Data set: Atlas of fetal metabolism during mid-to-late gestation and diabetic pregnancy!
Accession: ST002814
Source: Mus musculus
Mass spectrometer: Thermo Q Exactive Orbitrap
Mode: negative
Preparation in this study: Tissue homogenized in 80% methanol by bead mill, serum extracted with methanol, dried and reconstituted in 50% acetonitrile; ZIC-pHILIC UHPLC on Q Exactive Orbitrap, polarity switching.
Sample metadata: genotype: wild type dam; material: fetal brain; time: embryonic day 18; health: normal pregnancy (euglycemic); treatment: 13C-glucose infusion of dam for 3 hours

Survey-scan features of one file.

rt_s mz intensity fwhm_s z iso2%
231 310.1275 1.3e4 23 - -
231 163.0593 1.3e4 78 - -
235 216.0857 1.4e5 51 1 -
235 178.0159 1.3e5 35 - -
235 164.0560 8.5e4 35 - -
235 163.0379 7.3e4 35 - -
235 203.0305 6.9e4 32 - -
235 111.0068 4.5e4 44 - -
235 150.0209 4.4e4 41 - -
235 181.0757 4.3e4 32 - -
235 74.0228 3.5e4 29 - -
235 202.0701 3.0e4 47 - -
235 181.0566 2.9e4 25 - -
235 166.0023 2.6e4 28 - -
235 169.0599 2.6e4 51 - -
235 340.0316 2.2e4 38 - -
235 199.0361 2.0e4 35 - -
235 180.0646 1.7e4 19 - -
235 183.0408 1.6e4 29 - -
238 90.0348 1.1e5 9 - -
238 164.0929 8.7e4 22 - -
238 164.0481 6.1e4 25 - -
238 400.0889 5.6e4 67 - -
238 248.0521 4.1e4 22 - -
238 316.1184 3.9e4 12 - -
238 181.0231 3.3e4 41 - -
238 224.0810 3.0e4 276 - -
238 165.0670 2.6e4 19 - -
238 235.0804 2.5e4 38 - -
238 169.0149 2.5e4 32 - -
238 298.1037 2.3e4 41 - -
238 162.0662 2.2e4 77 - -
241 88.9997 2.0e5 12 - -
241 90.0169 1.8e5 12 - -
241 89.0459 1.7e5 15 - -
241 89.0181 1.5e5 35 - -
241 147.0430 1.5e5 22 - -
241 462.1696 1.1e5 25 - -
241 135.0431 1.1e5 41 - -
241 165.9940 7.3e4 35 - -
